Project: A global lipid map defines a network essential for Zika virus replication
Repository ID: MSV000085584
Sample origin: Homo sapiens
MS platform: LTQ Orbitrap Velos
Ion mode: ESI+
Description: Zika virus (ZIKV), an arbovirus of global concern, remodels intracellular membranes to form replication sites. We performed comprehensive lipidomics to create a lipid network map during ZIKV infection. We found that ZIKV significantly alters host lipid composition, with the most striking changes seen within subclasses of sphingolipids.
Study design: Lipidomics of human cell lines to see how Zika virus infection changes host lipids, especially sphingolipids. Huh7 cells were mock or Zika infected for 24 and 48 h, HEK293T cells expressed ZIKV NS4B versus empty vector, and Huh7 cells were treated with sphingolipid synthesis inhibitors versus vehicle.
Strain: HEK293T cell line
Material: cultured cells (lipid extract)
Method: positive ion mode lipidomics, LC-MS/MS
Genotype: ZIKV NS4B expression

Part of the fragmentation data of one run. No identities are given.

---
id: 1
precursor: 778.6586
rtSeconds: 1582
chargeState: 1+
mass_to_charge: [761.6854, 760.7717, 743.7269, 743.0612, 731.5794]
int: [35, 19, 100, 21, 8]

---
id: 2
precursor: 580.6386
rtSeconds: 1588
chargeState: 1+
mass_to_charge: [563.7351, 562.7343, 296.3387]
int: [36, 100, 19]

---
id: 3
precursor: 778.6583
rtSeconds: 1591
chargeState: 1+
mass_to_charge: [761.6793, 760.9259, 743.6251, 731.6171, 507.4835, 493.4971]
int: [32, 16, 100, 6, 11, 4]

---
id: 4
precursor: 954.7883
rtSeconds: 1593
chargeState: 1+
mass_to_charge: [945.9573, 939.8132, 937.6566, 937.0266, 922.2150, 912.9131, 895.7851, 894.7014, 877.5626, 867.6733, 799.0728, 771.8790, 720.7794, 718.7505, 690.6654, 688.7540, 672.8420, 643.7675, 560.2977, 529.5018, 522.3936, 504.5724, 478.2822, 476.4940, 404.2688]
int: [37, 11, 23, 77, 18, 23, 50, 12, 13, 17, 15, 26, 26, 35, 83, 13, 21, 9, 10, 9, 23, 100, 9, 10, 9]

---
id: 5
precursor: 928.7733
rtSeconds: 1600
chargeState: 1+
mass_to_charge: [928.7833, 911.8408, 910.7729, 893.0399, 796.6713]
int: [100, 8, 34, 2, 2]

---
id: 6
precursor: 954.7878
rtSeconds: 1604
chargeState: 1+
mass_to_charge: [954.7856, 944.5356, 937.0096, 923.1022, 918.8980, 913.9874, 912.8063, 910.7469, 896.9261, 895.8406, 881.8726, 867.6044, 854.9665, 774.6089, 732.7812, 720.7170, 718.6961, 716.6095, 687.6750, 682.4036, 681.7611, 672.4527, 649.7620, 617.7309, 614.5255, 530.4892, 517.6724, 504.4499, 473.3480, 349.2949, 281.1689]
int: [100, 1, 9, 1, 1, 1, 2, 1, 2, 3, 1, 2, 1, 1, 1, 1, 4, 1, 1, 1, 1, 1, 1, 1, 1, 1, 1, 1, 1, 1, 1]

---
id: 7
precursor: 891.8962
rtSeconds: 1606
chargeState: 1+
mass_to_charge: [606.6025, 605.5994, 342.3564, 341.3532, 338.3064, 268.3007]
int: [14, 72, 10, 100, 20, 10]

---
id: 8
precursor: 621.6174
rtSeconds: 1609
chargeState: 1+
mass_to_charge: [613.2598, 604.6397, 603.6332, 381.4379, 369.1018, 353.3711, 347.3798, 339.3936, 338.3979, 323.3594, 313.2378, 310.3492, 309.2979, 308.2438, 297.2159, 295.3602, 291.2722, 281.3260, 267.3037, 263.3152, 257.2888, 253.1957, 239.2456, 235.2390, 225.1572, 211.1271, 207.2276, 197.2379, 193.0879, 183.1924, 179.1074, 155.1234, 141.0763, 137.1416, 127.1265, 113.1113]
int: [7, 19, 59, 51, 7, 32, 47, 7, 23, 8, 8, 11, 87, 12, 33, 9, 43, 100, 8, 26, 13, 44, 24, 6, 57, 26, 8, 31, 7, 29, 7, 38, 33, 7, 14, 12]

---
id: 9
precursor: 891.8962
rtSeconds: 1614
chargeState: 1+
mass_to_charge: [605.5992, 341.3531, 338.3062, 268.3006]
int: [77, 100, 19, 9]

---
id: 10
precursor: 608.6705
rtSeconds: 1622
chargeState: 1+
mass_to_charge: [591.8018, 590.8039, 296.3583]
int: [30, 100, 21]

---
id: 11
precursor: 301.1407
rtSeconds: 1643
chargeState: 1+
mass_to_charge: [284.3458, 283.3444, 259.2129, 257.1505, 245.1409, 241.7685, 227.2032, 215.2591]
int: [63, 30, 8, 23, 100, 10, 6, 19]

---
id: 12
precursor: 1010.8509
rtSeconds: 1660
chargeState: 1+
mass_to_charge: [993.0075, 981.8317, 951.9163, 933.2559, 888.1841, 868.5140, 827.9784, 827.1708, 809.0197, 808.1840, 746.7503, 728.7433, 675.5339, 658.7755, 592.8384, 522.5273, 504.4691, 435.0641]
int: [52, 5, 23, 8, 6, 7, 9, 8, 12, 6, 100, 43, 6, 5, 6, 9, 53, 4]

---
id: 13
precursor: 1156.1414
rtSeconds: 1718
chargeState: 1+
mass_to_charge: [606.6024, 605.5991, 338.3059, 268.3005]
int: [27, 100, 28, 10]

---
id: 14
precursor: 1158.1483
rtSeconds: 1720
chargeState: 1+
mass_to_charge: [607.6053, 606.6027, 605.5998, 339.3097, 338.3062, 269.3038, 268.3007]
int: [48, 100, 52, 19, 27, 6, 11]

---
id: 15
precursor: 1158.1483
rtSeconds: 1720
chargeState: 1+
mass_to_charge: [1140.2749, 607.6885, 606.7211, 605.7706, 338.3855]
int: [5, 38, 100, 60, 5]

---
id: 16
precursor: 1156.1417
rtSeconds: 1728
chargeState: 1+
mass_to_charge: [605.5994, 338.3061, 268.3007]
int: [100, 28, 10]

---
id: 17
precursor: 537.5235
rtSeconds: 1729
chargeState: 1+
mass_to_charge: [309.3582, 297.2703, 296.2838, 282.3163, 281.2358, 263.2951, 257.2929, 253.2548, 239.2278, 225.2075, 207.2407, 169.1378, 165.1636, 155.1230, 151.1018, 141.1229, 137.0477, 127.0717, 124.9993, 123.0298, 113.0834, 99.0631]
int: [6, 30, 5, 16, 100, 29, 9, 6, 16, 40, 5, 18, 4, 28, 5, 22, 7, 14, 4, 9, 16, 12]

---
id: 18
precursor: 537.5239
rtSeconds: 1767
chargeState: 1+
mass_to_charge: [537.5197, 297.2745, 282.1563, 281.2462, 257.3074, 239.2726, 225.2147, 179.0661, 169.1717, 155.1284, 151.1341, 141.0946, 137.1111, 127.0525, 123.1447, 113.1479, 99.1142]
int: [12, 34, 4, 100, 8, 18, 38, 5, 15, 20, 5, 20, 5, 13, 6, 6, 11]

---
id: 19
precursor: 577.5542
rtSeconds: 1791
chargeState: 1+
mass_to_charge: [569.0411, 559.5916, 521.6512, 503.7289, 341.3512, 337.3315, 323.3912, 321.3540, 313.3693, 307.3613, 295.2842, 291.2697, 289.3156, 281.2415, 277.3187, 265.2756, 221.2333, 219.2645, 197.1738, 195.1954, 193.2160, 191.1706, 183.0743, 179.1964, 177.1754, 169.1183, 165.1879, 155.1534, 149.1732, 141.1708, 137.1596, 135.0528, 127.0760, 123.0844, 121.1324, 113.1177]
int: [19, 10, 5, 12, 16, 10, 27, 58, 52, 42, 63, 11, 17, 29, 17, 100, 6, 7, 6, 6, 7, 6, 11, 6, 7, 18, 17, 18, 18, 19, 12, 15, 14, 14, 13, 7]

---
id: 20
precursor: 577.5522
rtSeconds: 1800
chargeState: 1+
mass_to_charge: [569.1575, 560.3920, 559.6129, 519.2604, 503.5585, 323.3315, 321.2512, 313.3358, 309.2715, 295.2590, 281.3213, 277.2989, 265.2115, 251.2614, 247.2095, 239.2054, 221.2299, 169.1696, 165.1286, 163.1198, 149.1004, 137.1097, 135.0355, 127.0381, 123.1260, 121.0124]
int: [6, 7, 4, 4, 20, 10, 28, 8, 12, 16, 4, 6, 100, 5, 23, 49, 5, 4, 10, 7, 6, 6, 11, 4, 7, 4]

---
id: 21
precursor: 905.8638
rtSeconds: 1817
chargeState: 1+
mass_to_charge: [888.8034, 877.7469, 870.7358, 869.9545, 857.8486, 847.9361, 846.7258, 846.0507, 838.4580, 832.5923, 819.5293, 818.8051, 752.6927, 667.5673, 654.3989, 653.5047, 649.6749, 643.4321, 630.9345, 625.6216, 623.6624, 620.3005, 618.8601, 617.6452, 606.9329, 592.8838, 565.6919, 564.5236, 563.7235, 547.4426]
int: [40, 69, 67, 32, 12, 34, 24, 62, 25, 14, 24, 74, 27, 19, 69, 48, 21, 44, 26, 20, 57, 100, 48, 19, 13, 57, 24, 20, 35, 42]

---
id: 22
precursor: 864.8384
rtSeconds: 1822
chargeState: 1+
mass_to_charge: [847.8943, 847.2686, 802.8615, 621.6999, 613.3743, 594.0252, 591.6213, 570.5479, 565.6746, 563.5868, 535.6583]
int: [17, 11, 5, 6, 7, 8, 100, 6, 39, 16, 9]

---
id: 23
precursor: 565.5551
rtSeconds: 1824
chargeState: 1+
mass_to_charge: [548.5134, 325.3371, 310.1391, 309.2661, 297.2854, 291.2630, 281.2651, 257.2842, 253.7982, 253.1981, 239.1548, 235.2862, 211.2422, 197.1213, 183.1884, 179.1547, 169.0759, 155.1461, 141.0521, 137.1143, 127.1439, 125.1351, 123.0860, 113.1026]
int: [5, 17, 6, 100, 65, 76, 38, 5, 5, 72, 33, 4, 13, 22, 38, 6, 47, 31, 28, 9, 22, 8, 8, 19]

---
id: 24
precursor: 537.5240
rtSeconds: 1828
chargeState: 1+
mass_to_charge: [521.2285, 520.2930, 519.5268, 504.1373, 479.3034, 297.3260, 281.2192, 263.2858, 239.2821, 225.2202, 183.1420, 155.0246, 151.1264, 141.1076, 127.1528, 113.1351, 99.0653]
int: [4, 23, 10, 10, 4, 31, 100, 29, 13, 34, 12, 23, 5, 17, 10, 12, 10]

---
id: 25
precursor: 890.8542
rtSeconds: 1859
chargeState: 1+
mass_to_charge: [882.0767, 873.7628, 872.9094, 855.7797, 833.7768, 832.7672, 830.7624, 804.6874, 803.6735, 775.6100, 773.6144, 705.7853, 639.3718, 633.7211, 606.7594, 605.7802, 604.6880, 603.6908, 591.7377, 577.7073, 383.4563]
int: [6, 9, 13, 7, 4, 13, 8, 31, 100, 4, 5, 9, 9, 10, 5, 12, 4, 5, 7, 6, 6]

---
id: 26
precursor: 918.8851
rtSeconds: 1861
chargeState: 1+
mass_to_charge: [911.4648, 901.0637, 881.5489, 861.3375, 858.6241, 831.9022, 802.4113, 733.7482, 731.5657, 720.0789, 709.6366, 682.4585, 667.5558, 666.8025, 665.1910, 586.7144, 479.3622, 413.2772]
int: [9, 6, 6, 14, 35, 100, 9, 10, 7, 5, 12, 6, 16, 8, 7, 7, 10, 6]

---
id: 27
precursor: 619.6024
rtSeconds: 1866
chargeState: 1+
mass_to_charge: [601.5165, 391.4566, 379.4313, 377.4122, 373.4314, 363.3822, 351.3695, 349.3196, 345.3356, 335.4149, 321.2813, 309.3186, 307.3072, 303.2986, 293.2688, 291.3537, 289.3458, 281.2274, 275.3018, 263.2500, 253.1438, 225.1734, 211.2042, 205.1049, 197.0397, 193.1482, 183.1298, 169.1853, 165.1334, 163.1036, 155.0421, 151.1346, 149.0957, 141.0325, 137.1050, 135.0746]
int: [10, 24, 16, 11, 12, 100, 20, 17, 41, 17, 16, 48, 33, 9, 23, 32, 14, 57, 12, 19, 25, 16, 12, 13, 13, 11, 20, 12, 17, 11, 23, 14, 18, 16, 11, 10]

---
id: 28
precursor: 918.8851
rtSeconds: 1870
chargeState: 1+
mass_to_charge: [910.0238, 901.7283, 900.5690, 897.2214, 882.6621, 877.7474, 860.9299, 846.6243, 833.7504, 832.6200, 831.7209, 820.8988, 819.5481, 806.6400, 801.7206, 792.4666, 667.0505, 664.3101, 625.8055, 608.6995]
int: [29, 23, 13, 11, 15, 6, 22, 18, 8, 12, 100, 5, 13, 10, 27, 9, 18, 6, 10, 5]

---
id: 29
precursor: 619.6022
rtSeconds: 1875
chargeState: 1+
mass_to_charge: [610.1028, 584.5018, 583.5064, 560.3595, 546.4303, 503.3557, 392.3003, 379.3108, 377.4232, 365.4219, 351.4031, 349.3682, 337.3757, 303.2813, 291.3241, 281.2402, 265.2875, 261.2938, 253.1780, 249.3070, 223.1885, 211.2272, 197.1964, 193.2463, 183.2168, 179.1282, 155.1533, 151.1338, 141.0661, 127.0572]
int: [19, 11, 16, 8, 10, 11, 10, 11, 25, 13, 77, 34, 100, 16, 72, 69, 21, 11, 56, 12, 10, 59, 65, 17, 74, 24, 65, 12, 56, 32]

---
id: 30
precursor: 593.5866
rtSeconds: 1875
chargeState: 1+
mass_to_charge: [585.1418, 576.5365, 535.3633, 353.4215, 338.2860, 337.3513, 325.3286, 310.3285, 309.3081, 297.3258, 295.2522, 291.2823, 285.2921, 281.3415, 267.3011, 263.2421, 253.1493, 239.1409, 225.2476, 211.2241, 197.1192, 183.1263, 179.1480, 169.1515, 155.0682, 141.1113, 137.1788, 127.1195, 123.0908, 113.0928]
int: [13, 8, 4, 20, 5, 27, 33, 7, 100, 11, 11, 31, 6, 55, 16, 17, 57, 9, 22, 17, 20, 29, 4, 25, 34, 27, 8, 17, 5, 23]
